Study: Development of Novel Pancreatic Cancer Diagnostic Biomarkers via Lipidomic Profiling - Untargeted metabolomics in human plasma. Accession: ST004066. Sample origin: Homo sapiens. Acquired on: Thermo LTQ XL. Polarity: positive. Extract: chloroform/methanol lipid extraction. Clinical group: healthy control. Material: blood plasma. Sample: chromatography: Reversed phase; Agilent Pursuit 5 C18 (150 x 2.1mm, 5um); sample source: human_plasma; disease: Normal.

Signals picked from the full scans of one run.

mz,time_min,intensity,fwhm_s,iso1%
260.193,4.96,3.9e5,3,-
326.340,5.02,9.4e6,4,22
104.115,5.07,4.7e5,13,-
298.309,5.09,1.1e7,4,20
270.278,5.09,3.8e6,3,-
352.356,5.12,8.8e5,3,-
312.325,5.12,7.6e5,4,-
457.340,5.21,1.4e6,4,-
338.340,5.22,2.4e7,5,23
360.322,5.22,2.0e6,4,-
435.358,5.23,2.0e7,5,27
323.233,5.23,1.7e6,5,-
98.984,5.24,1.1e6,3,-
340.356,5.31,4.5e6,4,24
407.384,5.34,1.3e6,15,-
391.283,5.34,1.1e6,30,-
366.321,5.34,9.0e5,3,-
284.293,5.35,3.6e7,5,20
445.366,5.35,9.6e5,3,-
122.125,5.35,8.7e5,68,-
298.309,5.41,1.0e6,5,-
340.320,5.41,4.6e5,5,-
135.101,5.47,5.4e5,20,-
199.168,5.49,5.8e5,53,-
260.193,5.52,4.7e5,12,-
287.221,5.54,5.2e5,14,-
301.140,5.60,2.9e6,53,19
308.293,5.60,1.6e6,4,-
400.341,5.60,1.0e6,18,-
281.171,5.60,5.7e5,29,-
429.371,5.68,4.4e6,5,30
242.283,5.71,5.3e6,14,16
259.281,5.77,4.1e6,28,-
675.542,5.80,8.9e5,5,-
258.278,5.85,2.2e7,27,-
701.557,5.89,1.1e6,6,-
442.352,5.90,1.6e6,5,-
536.429,5.99,7.6e5,25,-
281.171,5.99,4.8e5,14,-
209.051,6.00,3.9e5,21,-
429.371,6.03,1.2e6,5,-
426.356,6.03,9.4e5,17,-
135.101,6.03,4.7e5,27,-
302.143,6.05,3.8e5,7,-
287.221,6.12,3.6e5,13,-
368.351,6.12,3.5e5,3,-
780.552,6.22,6.3e5,6,42
104.114,6.22,2.9e5,31,-
259.281,6.27,1.3e6,5,-
281.171,6.27,2.4e5,4,-
260.192,6.27,2.2e5,5,-
782.566,6.32,2.6e5,4,-
663.451,6.34,1.1e6,5,45
703.572,6.37,2.3e6,5,40
807.570,6.44,2.4e5,6,-
806.566,6.48,4.9e5,8,-
301.140,6.51,3.4e5,8,-
209.051,6.51,1.8e5,10,-
379.353,6.52,2.5e6,7,22
782.567,6.56,5.9e5,5,48
445.366,6.59,2.2e5,3,-
759.570,6.65,4.9e5,9,26
758.566,6.69,1.1e6,9,-
258.278,6.80,2.0e6,15,17
209.051,6.81,2.8e5,11,-
429.371,6.84,2.2e6,9,31
494.564,6.84,2.3e5,4,-
195.035,6.84,2.1e5,9,-
281.171,6.91,3.6e5,8,-
452.480,6.92,4.1e5,7,-
808.582,6.93,2.6e5,7,-
784.582,6.94,8.7e5,6,48
61.064,6.98,3.6e6,13,-
810.598,6.98,3.6e5,4,-
369.350,6.99,1.8e6,5,-
742.572,7.00,1.5e6,5,45
768.587,7.03,9.3e5,4,50
772.582,7.03,5.1e5,4,-
259.189,7.05,1.9e6,8,16
149.023,7.05,1.1e6,7,-
391.283,7.05,6.1e5,6,-
279.158,7.06,6.7e6,5,17
301.140,7.06,2.5e6,5,17
205.085,7.06,1.3e6,6,-
281.171,7.06,4.3e5,4,-
199.168,7.06,3.8e5,22,-
259.281,7.08,3.2e5,4,-
731.602,7.10,2.8e5,3,-
760.583,7.20,8.6e5,8,-
761.586,7.24,3.8e5,8,-
810.598,7.31,4.6e5,6,48
205.085,7.36,5.2e5,10,-
280.161,7.36,4.6e5,8,-
104.114,7.36,2.0e5,25,-
260.193,7.36,1.8e5,5,-
786.598,7.40,8.3e5,12,46
272.294,7.60,6.0e5,25,-
157.083,7.60,3.8e5,7,-
260.193,7.61,3.4e5,3,-
480.512,7.76,3.1e6,10,34
135.101,7.80,4.2e5,44,-
301.140,7.82,4.1e6,27,17
260.193,7.82,4.0e5,28,-
157.083,7.85,3.8e5,5,-
281.171,7.88,8.1e5,28,-
391.283,7.92,6.8e5,32,-
199.168,7.92,4.6e5,45,-
287.221,7.92,4.6e5,37,-
325.308,7.92,3.2e5,3,-
304.247,7.93,3.8e5,13,-
195.035,7.98,3.2e5,14,-
759.636,8.02,5.1e5,6,-
494.528,8.04,3.4e5,4,-
788.614,8.12,3.8e5,6,-
811.666,8.22,2.9e5,3,-
157.083,8.33,3.9e5,5,-
270.315,8.37,4.5e6,15,19
122.125,8.41,4.6e5,2,-
286.309,8.48,2.2e7,41,20
564.461,8.52,7.8e5,42,-
122.125,8.52,4.8e5,3,-
122.125,8.61,4.2e5,3,-
508.543,8.79,3.1e6,10,37
157.083,8.98,5.1e5,27,-
309.203,9.02,4.6e5,7,-
83.046,9.05,4.6e5,3,-
463.447,9.12,5.6e6,9,27
813.682,9.15,4.4e5,5,-
199.169,9.69,4.6e5,44,-
199.168,9.96,4.3e5,3,-
199.168,10.02,4.2e5,4,-
536.575,10.11,1.3e6,12,36
122.125,10.11,5.4e5,87,-
149.023,10.20,2.1e6,489,-
258.278,10.24,2.5e6,105,-
122.125,10.59,5.8e5,22,-
287.296,10.76,6.8e5,3,-
287.313,10.84,6.9e5,15,-
279.158,11.24,1.0e7,489,17
135.101,11.24,4.9e5,134,-
199.169,11.24,4.7e5,149,-
122.125,11.25,5.7e5,146,-
287.295,11.27,6.1e5,11,-
287.294,11.57,5.8e5,8,-
83.046,11.81,4.1e5,7,-
287.300,11.94,7.2e5,2,-
287.300,12.15,7.2e5,5,-
185.092,12.66,3.6e5,5,-
369.350,12.74,5.1e5,14,-
368.338,12.76,4.0e5,6,-
367.335,12.79,1.5e6,14,-
413.265,12.99,3.7e5,32,-
304.247,13.00,3.6e5,7,-
260.192,13.06,3.6e5,8,-
304.247,13.09,3.6e5,2,-
135.101,13.29,3.9e5,42,-
260.192,13.29,3.2e5,5,-
122.125,13.44,4.0e5,11,-
533.524,13.57,1.4e6,14,32
122.125,13.63,4.0e5,9,-
304.247,13.83,3.9e5,32,-
122.125,14.04,3.9e5,9,-
135.101,14.26,3.5e5,11,-
304.247,14.41,3.9e5,6,-
135.101,14.46,3.8e5,6,-
304.248,14.62,3.5e5,6,-
122.125,14.65,4.7e5,38,-
304.247,14.83,3.4e5,10,-
122.125,14.87,4.6e5,89,-
413.265,15.04,5.3e5,115,-
287.221,15.04,4.3e5,247,-
304.247,15.05,3.9e5,20,-
205.085,15.08,2.1e6,490,-
391.283,15.08,8.1e5,486,-
199.169,15.08,4.5e5,258,-
135.101,15.25,3.4e5,7,-
304.247,15.36,3.6e5,10,-
260.193,15.54,3.3e5,5,-
135.101,15.55,3.3e5,16,-
369.350,15.62,5.9e5,34,-
135.101,15.74,3.1e5,4,-
122.125,16.34,4.2e5,4,-
304.247,16.36,3.9e5,33,-
302.143,16.37,1.8e6,417,-
185.092,16.47,5.5e5,273,-
304.247,16.49,3.8e5,22,-
301.140,16.50,1.1e7,419,-
281.171,16.50,2.0e6,425,-
413.265,16.50,5.1e5,92,-
309.203,16.60,8.5e5,412,-
143.045,16.69,3.8e5,12,-
143.045,16.81,3.7e5,18,-
209.051,17.04,9.1e5,497,-
287.221,17.07,3.3e5,5,-
195.035,17.35,6.3e5,23,-
135.101,17.41,4.4e5,4,-
466.533,17.47,9.8e5,11,-
135.101,17.57,5.3e5,7,-
157.083,17.59,1.3e6,22,-
158.963,17.61,2.5e6,8,-
90.976,17.61,2.2e6,8,-
118.122,17.61,7.2e5,10,-
226.951,17.62,2.7e6,8,-
83.046,17.64,4.1e6,10,-
104.115,17.64,8.9e5,20,-
177.043,17.74,2.6e6,9,-
189.097,17.76,3.4e7,8,10
205.074,17.76,2.9e7,9,8
145.017,17.76,2.4e7,10,-
129.039,17.76,7.8e6,9,-
161.065,17.76,6.5e6,9,-
191.022,17.76,4.5e6,9,-
259.020,17.76,3.1e6,3,-
303.077,17.76,1.6e6,4,-
274.974,17.77,1.6e6,8,-
121.122,17.99,3.9e7,23,-
62.068,18.13,5.0e5,4,-
191.022,18.15,5.3e5,7,-
199.168,18.20,5.1e5,4,-
121.122,18.28,4.2e7,20,-
121.122,18.35,4.4e7,7,-
121.122,18.59,5.6e7,12,-
316.308,18.59,7.0e5,14,-
121.122,18.77,4.2e7,2,-
121.122,18.99,4.6e7,27,-
121.122,19.56,4.7e7,34,-
